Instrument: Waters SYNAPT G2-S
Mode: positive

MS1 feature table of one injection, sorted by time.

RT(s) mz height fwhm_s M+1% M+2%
242 333.131 6.4e3 20 - -
242 139.007 4.9e3 25 - -
242 409.147 4.6e3 20 28 -
242 397.147 4.2e3 17 - -
242 209.049 3.6e3 12 - -
242 364.062 2.7e3 25 - -
250 369.152 1.4e6 13 15 2
250 311.149 7.3e4 21 17 -
250 479.189 3.4e4 12 - -
250 385.120 3.3e4 17 - -
250 193.062 2.9e4 13 - -
250 135.117 2.2e4 21 - -
250 193.121 2.1e4 17 - -
250 391.134 2.0e4 17 - -
250 265.144 1.9e4 32 - -
250 107.086 1.6e4 17 - -
250 153.128 1.4e4 25 - -
250 247.133 9.9e3 25 - -
250 149.097 8.9e3 12 - -
250 275.128 7.9e3 28 - -
250 172.977 5.8e3 17 - -
250 477.173 4.2e3 21 - -
250 445.146 4.0e3 33 - -
250 231.138 3.9e3 20 - -
250 263.068 3.6e3 17 - -
250 403.091 3.6e3 20 - -
250 305.186 3.4e3 17 - -
250 249.149 3.3e3 20 - -
250 257.119 3.2e3 28 - -
250 409.183 3.2e3 28 - -
250 199.022 3.0e3 50 - -
250 118.066 2.9e3 17 - -
250 201.127 2.7e3 25 - -
250 141.019 2.6e3 20 - -
250 105.071 2.5e3 17 - -
254 293.147 2.5e5 13 12 2
254 130.066 9.5e4 20 - -
254 271.165 8.1e4 13 - -
254 125.097 2.3e4 17 - -
254 429.173 2.0e4 17 20 -
254 130.050 1.6e4 13 - -
254 315.129 1.3e4 13 - -
254 147.077 8.7e3 13 - -
254 129.067 8.1e3 17 - -
254 221.078 5.4e3 20 - -
254 185.024 4.6e3 13 - -
254 267.120 3.3e3 20 - -
254 146.060 2.8e3 17 - -
259 286.201 4.5e3 24 18 -
259 449.142 2.6e3 20 - -
262 203.071 3.3e3 15 - -
266 369.152 2.6e5 12 16 -
266 193.063 2.0e4 12 - -
266 269.136 1.2e4 12 - -
266 184.057 9.8e3 20 - -
266 193.121 6.4e3 15 - -
271 493.166 2.6e3 16 - -
274 359.074 8.8e3 12 - -
274 373.147 2.6e3 28 - -
279 191.143 9.9e3 16 - -
279 407.167 9.2e3 21 - -
279 113.964 3.2e3 207 - -
279 251.126 3.2e3 25 - -
282 249.074 3.3e4 25 - -
282 167.071 9.0e3 13 - -
282 121.066 8.2e3 13 - -
282 265.038 5.2e3 28 - -
282 385.146 2.5e3 20 - -
287 537.230 2.5e4 15 - -
287 303.086 1.9e4 12 - -
287 165.091 1.3e4 15 12 -
287 501.100 9.9e3 12 - -
287 361.199 4.4e3 15 - -
287 553.197 3.3e3 16 - -
287 203.107 2.8e3 15 - -
287 268.096 2.8e3 12 - -
291 180.102 8.1e3 12 - -
291 424.190 5.1e3 12 - -
291 341.120 3.6e3 16 - -
291 370.222 2.6e3 16 - -
294 286.201 6.3e5 12 13 -
294 267.120 3.6e4 15 12 -
294 227.128 2.2e4 20 - -
294 449.178 1.2e4 15 - -
294 283.086 4.6e3 15 - -
294 249.110 3.9e3 12 - -
294 209.117 2.8e3 25 - -
299 473.238 4.2e3 23 - -
302 407.166 3.9e3 25 - -
302 190.934 3.6e3 101 - -
302 268.910 3.2e3 93 - -
302 137.988 3.2e3 194 - -
302 195.912 3.2e3 96 - -
307 281.117 1.6e4 20 - -
307 321.109 8.7e3 20 - -
307 528.071 5.6e3 20 - -
310 463.157 7.7e4 16 - -
310 247.133 5.1e3 25 - -
310 265.143 3.3e3 28 - -
315 497.141 4.4e4 20 23 5
315 299.128 1.0e4 20 - -
315 223.095 9.6e3 15 11 -
315 239.059 5.5e3 20 - -
315 133.065 4.7e3 28 - -
315 297.168 4.3e3 28 - -
315 254.024 3.4e3 23 - -
315 337.074 3.2e3 20 - -
315 245.076 2.5e3 15 - -
319 170.060 7.6e4 12 - -
319 479.188 5.0e3 12 - -
319 409.146 3.9e3 25 21 -
319 115.055 3.5e3 16 - -
327 286.201 7.7e3 15 - -
327 341.120 5.5e3 28 - -
327 477.171 3.5e3 25 - -
330 345.179 5.9e3 28 22 -
330 425.141 2.7e3 40 - -
335 305.186 1.1e4 36 22 -
335 130.050 7.7e3 13 - -
339 327.168 7.5e3 17 - -
339 409.147 4.9e3 17 - -
339 290.141 4.6e3 12 - -
343 454.207 9.8e4 20 - -
343 476.188 4.0e4 17 - -
343 267.121 9.1e3 12 - -
343 369.151 5.0e3 20 - -
350 330.227 9.5e4 12 - -
350 565.261 7.6e4 16 - -
350 331.229 5.2e4 12 18 -
350 469.204 2.1e4 20 26 -
350 450.175 1.6e4 16 - -
350 463.156 4.3e3 16 - -
350 467.189 3.9e3 16 - -
350 480.186 3.4e3 25 - -
350 328.212 3.3e3 34 - -
350 374.253 2.8e3 29 - -
355 477.173 4.3e5 13 21 -
355 165.091 1.1e5 13 - -
355 278.175 6.6e4 25 - -
355 493.139 4.1e4 17 - -
355 180.102 2.5e4 17 13 -
355 279.159 1.8e4 20 - -
355 261.149 1.2e4 29 - -
355 137.097 1.0e4 29 - -
355 499.155 7.4e3 17 - -
355 473.222 3.6e3 37 - -
355 247.133 3.1e3 20 - -
355 203.107 3.0e3 29 - -
355 345.179 2.6e3 17 - -
359 253.144 1.8e4 21 - -
359 435.199 1.5e4 20 - -
359 455.224 1.5e4 17 - -
359 275.126 9.9e3 24 - -
359 308.186 8.3e3 20 22 -
359 407.165 6.4e3 22 - -
359 451.158 5.5e3 17 - -
359 385.148 2.7e3 45 - -
359 427.157 2.6e3 29 - -
359 627.229 2.5e3 22 - -
359 217.123 2.4e3 29 - -
364 251.128 3.4e4 24 - -
364 247.094 2.1e4 17 - -
364 145.065 1.6e4 22 - -
364 273.110 1.2e4 24 13 -
364 535.214 1.1e4 17 - -
364 263.089 9.7e3 17 - -
364 332.185 9.0e3 24 - -
364 455.187 8.6e3 21 22 -
364 189.091 5.9e3 17 - -
364 207.102 5.3e3 17 - -
364 459.201 4.3e3 25 - -
364 131.086 4.1e3 46 - -
364 115.055 4.0e3 21 - -
364 161.097 3.9e3 17 - -
364 471.219 3.4e3 33 - -
364 477.210 2.9e3 29 - -
364 163.076 2.6e3 25 - -
364 105.070 2.6e3 58 - -
364 117.070 2.5e3 21 - -
364 419.170 2.5e3 33 - -
364 551.280 2.4e3 62 - -
367 435.163 1.0e5 17 19 -
367 331.227 3.3e4 17 - -
367 219.138 3.2e4 17 - -
367 149.097 1.7e4 25 9 -
367 282.111 1.4e4 12 - -
367 486.173 1.4e4 29 31 -
367 454.183 1.2e4 21 - -
367 459.162 8.8e3 17 - -
367 529.261 8.5e3 21 - -
367 411.162 8.4e3 21 - -
367 449.178 6.9e3 25 - -
367 297.167 4.0e3 21 - -
367 203.071 3.8e3 33 - -
367 475.158 3.5e3 24 - -
367 229.124 3.4e3 25 - -
367 109.102 3.4e3 33 - -
367 311.145 3.1e3 29 - -
367 201.128 2.7e3 33 - -
372 565.261 2.4e5 16 27 5
